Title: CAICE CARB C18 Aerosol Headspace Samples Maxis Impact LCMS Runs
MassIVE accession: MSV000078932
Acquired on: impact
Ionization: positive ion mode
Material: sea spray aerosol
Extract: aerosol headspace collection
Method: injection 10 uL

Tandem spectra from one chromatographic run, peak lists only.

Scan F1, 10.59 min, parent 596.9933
104.9935: 26%
184.8956: 3%
186.9992: 100%
188.0018: 4%
266.8954: 5%
269.0045: 88%
270.0066: 8%
271.0110: 3%
348.8996: 3%
351.0062: 2%
433.0132: 4%
519.2717: 2%

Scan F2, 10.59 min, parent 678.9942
104.9937: 8%
186.9993: 55%
269.0046: 100%
270.0089: 5%
271.0088: 2%
348.9027: 3%
351.0089: 5%
430.9036: 2%
433.0111: 12%
434.0154: 2%
495.2738: 3%
515.0120: 3%

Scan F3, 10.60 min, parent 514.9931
104.9924: 39%
105.9978: 2%
184.8903: 3%
186.9987: 100%
188.0018: 6%
269.0031: 47%
270.0072: 4%

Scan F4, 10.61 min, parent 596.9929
104.9924: 24%
184.8916: 2%
186.9983: 100%
188.0011: 5%
266.8961: 3%
269.0033: 79%
270.0068: 7%

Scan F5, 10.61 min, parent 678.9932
104.9926: 11%
186.9984: 57%
188.0002: 2%
266.8974: 4%
269.0033: 100%
270.0060: 8%
348.8999: 4%
351.0065: 5%
433.0109: 10%
434.0128: 2%

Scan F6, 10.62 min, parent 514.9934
104.9923: 35%
186.9984: 100%
188.0022: 6%
189.0005: 2%
266.8952: 2%
269.0017: 43%
270.0070: 4%

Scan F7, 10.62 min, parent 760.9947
104.9915: 8%
186.9985: 37%
188.0025: 3%
269.0025: 100%
270.0046: 10%
348.8994: 3%
351.0050: 8%
433.0113: 15%
515.0146: 5%

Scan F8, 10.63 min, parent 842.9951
104.9921: 5%
186.9980: 23%
269.0030: 100%
270.0061: 9%
349.9038: 2%
351.0049: 12%
352.0173: 2%
433.0109: 31%
434.0134: 6%
515.0136: 17%
516.0161: 3%
597.0278: 2%
685.4418: 2%

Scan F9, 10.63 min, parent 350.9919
104.9929: 100%
105.9977: 3%
184.8904: 4%
186.9984: 86%
188.0009: 3%
269.0015: 17%
270.0033: 3%

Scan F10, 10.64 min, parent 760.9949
104.9921: 5%
186.9984: 45%
269.0022: 100%
270.0058: 9%
351.0054: 8%
433.0091: 17%
434.0117: 4%
515.0115: 5%

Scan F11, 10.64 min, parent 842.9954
104.9925: 4%
186.9975: 26%
188.0016: 2%
269.0026: 100%
270.0039: 5%
348.8926: 2%
351.0063: 8%
430.9053: 2%
433.0095: 34%
434.0128: 5%
512.9137: 2%
515.0139: 16%
594.9053: 2%

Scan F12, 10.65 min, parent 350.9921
104.9924: 100%
105.9976: 3%
184.8919: 4%
186.9980: 81%
188.0026: 6%
269.0006: 16%

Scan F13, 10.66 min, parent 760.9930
104.9924: 7%
186.9979: 42%
187.9974: 3%
269.0024: 100%
270.0070: 9%
271.0088: 2%
351.0036: 6%
433.0104: 13%
434.0108: 2%
515.0146: 3%

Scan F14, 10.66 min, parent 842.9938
104.9931: 3%
186.9982: 28%
269.0017: 100%
270.0042: 11%
271.0023: 3%
348.9044: 3%
351.0040: 10%
430.9131: 2%
433.0097: 27%
434.0096: 5%
515.0113: 15%
597.0210: 3%

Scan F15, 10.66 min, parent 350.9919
104.9923: 100%
105.9962: 5%
107.0010: 2%
184.8925: 3%
186.9977: 80%
188.0005: 6%
269.0016: 14%

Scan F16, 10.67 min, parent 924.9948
104.9905: 5%
186.9963: 22%
189.0039: 2%
202.9726: 3%
269.0021: 100%
270.0033: 7%
271.0097: 3%
348.8963: 4%
351.0031: 18%
352.0116: 2%
362.9576: 4%
433.0088: 52%
434.0135: 11%
435.0157: 2%
512.9048: 2%
515.0138: 31%
516.0140: 4%
518.0039: 3%
597.0201: 7%
679.0178: 5%
685.4470: 3%
761.0283: 2%

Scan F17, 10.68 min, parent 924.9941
104.9892: 5%
186.9965: 29%
188.0081: 2%
228.9790: 2%
254.9921: 3%
268.8698: 2%
269.0005: 100%
270.0035: 9%
271.0066: 3%
284.9770: 3%
348.9047: 3%
348.9892: 3%
349.9007: 3%
351.0052: 13%
352.0127: 2%
352.9772: 3%
353.0060: 2%
362.9579: 2%
379.1778: 2%
433.0070: 55%
434.0095: 5%
515.0093: 34%
516.0055: 6%
517.0162: 3%
594.9164: 3%
597.0275: 6%
598.0132: 3%
676.9152: 3%
679.0088: 3%
679.0541: 2%

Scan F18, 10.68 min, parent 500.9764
75.0849: 7%
98.8612: 6%
104.9916: 70%
105.0139: 19%
105.9951: 7%
106.0155: 6%
148.9835: 7%
156.0387: 6%
156.9492: 5%
162.9422: 6%
171.0182: 7%
172.9793: 45%
176.8746: 6%
177.0505: 6%
184.8950: 6%
186.9966: 100%
187.9971: 15%
189.0061: 6%
200.9955: 7%
205.0017: 5%
245.9393: 5%
254.9887: 31%
255.9910: 5%
256.0328: 6%
269.0009: 54%
269.9976: 8%
270.0482: 6%
271.7567: 4%
281.3032: 5%
326.9617: 5%
336.9792: 6%
337.1149: 4%
344.9953: 7%
408.9624: 9%
423.8772: 5%
434.0045: 9%

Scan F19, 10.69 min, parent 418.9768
55.0413: 9%
67.0181: 9%
70.9239: 9%
74.9815: 6%
85.0782: 10%
90.9773: 6%
104.9935: 66%
105.9951: 20%
172.9815: 24%
173.9878: 8%
184.8860: 20%
186.9978: 100%
188.0015: 8%
254.9803: 16%
255.0664: 6%
255.3141: 5%
256.9755: 7%
269.0011: 22%
269.9959: 5%
274.1188: 7%
337.2385: 6%
339.1657: 9%
339.2244: 12%
344.8992: 4%
363.7755: 6%
417.3641: 6%

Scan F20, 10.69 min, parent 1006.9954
129.9869: 5%
186.8416: 5%
186.9957: 24%
188.0041: 8%
269.0011: 100%
270.0074: 8%
270.9803: 5%
283.1105: 5%
344.9730: 5%
347.9787: 5%
348.8942: 7%
351.0051: 18%
353.0233: 5%
364.9651: 5%
427.0027: 5%
433.0067: 68%
434.0056: 12%
435.0140: 5%
458.0074: 5%
500.9993: 6%
502.0153: 5%
515.0093: 81%
516.0092: 15%
526.9567: 6%
583.0123: 6%
594.9973: 5%
597.0102: 19%
645.8848: 5%
676.9047: 8%
679.0184: 14%
758.9427: 5%
760.9492: 5%
761.0186: 9%
907.9615: 5%
940.4671: 6%
956.8882: 5%

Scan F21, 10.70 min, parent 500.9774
67.0424: 9%
88.9850: 9%
104.9906: 100%
128.0486: 10%
132.9600: 8%
172.9780: 17%
184.8874: 14%
186.9957: 74%
222.9688: 8%
246.9940: 11%
247.0221: 11%
254.9870: 38%
256.9633: 9%
262.9836: 19%
265.0029: 9%
266.9833: 11%
269.0017: 46%
274.9784: 8%
275.9684: 9%
282.9493: 11%
312.8871: 9%
315.8735: 10%
330.0097: 8%
338.9681: 25%
339.9718: 9%
354.8669: 8%
356.9777: 21%
358.9694: 7%
378.8672: 8%
386.9648: 9%
392.0157: 8%
415.0142: 8%
416.9366: 8%
420.9621: 9%
446.9788: 8%
487.1745: 8%

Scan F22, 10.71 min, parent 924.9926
104.9912: 5%
121.9723: 5%
184.0384: 5%
184.8892: 8%
186.9961: 16%
231.0129: 4%
254.9790: 7%
255.0309: 5%
262.9831: 13%
263.9906: 5%
269.0010: 100%
344.9930: 11%
350.9974: 11%
353.9834: 5%
362.9591: 9%
418.9938: 4%
421.0042: 5%
421.4805: 5%
430.8996: 7%
433.0061: 32%
434.0059: 7%
435.0211: 4%
436.0150: 4%
495.0186: 5%
497.9652: 5%
502.9796: 10%
514.8442: 5%
515.0052: 12%
515.0834: 4%
570.8788: 5%
595.9210: 6%
597.0126: 12%
598.0151: 8%
658.8656: 5%
673.9527: 5%
678.5862: 5%

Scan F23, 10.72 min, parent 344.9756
98.9262: 4%
103.0064: 7%
104.9912: 100%
105.0632: 4%
106.8564: 8%
106.9975: 6%
139.0566: 5%
178.1272: 3%
180.9787: 16%
181.0104: 7%
182.9849: 6%
186.9987: 8%
189.9252: 6%
198.9874: 6%
200.0740: 4%
214.9621: 7%
216.9815: 5%
220.9658: 5%
231.9355: 5%
240.9309: 4%
250.9378: 4%
256.9715: 4%
260.9584: 5%
261.9137: 6%
262.9842: 65%
263.9801: 6%
265.9715: 3%
274.9779: 4%
278.9699: 9%
302.7657: 7%

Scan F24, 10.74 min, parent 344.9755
65.0575: 8%
98.9716: 10%
98.9993: 9%
102.9659: 20%
104.9916: 100%
105.9987: 11%
110.0330: 10%
146.9172: 9%
149.8896: 9%
158.9279: 8%
177.9359: 10%
180.9780: 8%
184.8861: 10%
193.9057: 9%
198.9642: 9%
198.9882: 19%
200.9580: 9%
219.8909: 11%
219.9499: 8%
220.9597: 8%
222.9090: 8%
225.1025: 8%
229.9226: 10%
230.9157: 9%
239.0853: 8%
240.9183: 11%
241.0294: 10%
242.9535: 10%
246.9622: 10%
260.9591: 19%
261.9632: 9%
262.9821: 55%
278.9653: 10%
280.8819: 9%
303.1911: 10%
320.7832: 14%

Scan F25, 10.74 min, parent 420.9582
104.9898: 14%
140.9671: 7%
155.0708: 7%
162.9136: 10%
173.2036: 7%
180.9778: 42%
186.9954: 12%
188.9178: 7%
224.1012: 9%
233.8927: 7%
239.0422: 9%
245.9882: 7%
256.9656: 66%
257.9348: 11%
260.8783: 7%
262.9845: 15%
263.0120: 9%
267.9271: 7%
274.9751: 100%
275.9876: 8%
276.9465: 7%
278.9622: 9%
292.9847: 42%
294.9549: 8%
296.9390: 9%
310.9688: 7%
338.9680: 43%
339.9760: 13%
351.0406: 6%
352.6824: 10%
353.6801: 7%
356.9791: 11%
358.9724: 8%
380.7266: 7%
398.9552: 7%
417.0942: 7%

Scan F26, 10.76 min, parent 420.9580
98.9757: 13%
104.9919: 33%
172.9391: 10%
180.9783: 21%
186.9982: 10%
198.9875: 22%
216.9985: 13%
229.9162: 10%
248.9690: 11%
254.9664: 11%
255.9708: 10%
256.9657: 100%
257.9535: 12%
258.9894: 11%
262.9867: 15%
271.8535: 11%
274.9376: 11%
274.9755: 82%
275.8947: 12%
288.8830: 13%
292.9871: 25%
296.9734: 13%
310.9963: 13%
315.8759: 12%
317.0078: 12%
334.9288: 12%
335.9413: 11%
338.9668: 37%
339.9809: 12%
356.9768: 20%
364.8430: 14%
369.9085: 13%
385.8337: 12%
393.2634: 10%
408.8417: 13%
411.9517: 13%

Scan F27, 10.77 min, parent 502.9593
104.9920: 29%
138.8710: 11%
162.0616: 13%
180.9791: 25%
186.9974: 12%
193.9996: 10%
198.9910: 13%
224.7979: 9%
254.9787: 10%
255.9933: 12%
256.9645: 53%
262.9839: 51%
263.9919: 14%
266.9706: 9%
274.9767: 14%
292.8544: 13%
292.9803: 17%
311.7824: 10%
314.9258: 12%
338.9682: 100%
339.3432: 10%
339.9640: 17%
340.1276: 9%
340.9814: 11%
344.9851: 17%
350.9319: 10%
351.1443: 14%
356.9779: 24%
358.9739: 14%
363.8485: 11%
374.9357: 10%
375.8643: 10%
414.3850: 13%
420.9693: 37%
448.8795: 9%
452.8359: 10%

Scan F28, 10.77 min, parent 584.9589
104.9900: 26%
151.1043: 13%
164.9247: 12%
172.9731: 13%
180.9805: 16%
186.9990: 12%
198.9899: 16%
214.2332: 13%
248.9683: 20%
256.9620: 14%
260.9484: 11%
262.9816: 100%
263.9805: 13%
264.9724: 13%
278.9551: 12%
292.9821: 23%
293.9853: 12%
296.9591: 13%
299.9720: 12%
338.9701: 62%
340.9715: 21%
344.9856: 61%
350.1092: 14%
356.9761: 66%
357.9900: 16%
378.8503: 13%
405.8797: 14%
420.9738: 58%
421.9743: 36%
433.8320: 21%
464.8478: 12%
501.7914: 13%
502.9775: 16%
513.2463: 13%
520.9698: 12%
536.6591: 17%

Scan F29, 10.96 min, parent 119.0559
107.0745: 11%
113.9619: 9%
119.0581: 100%
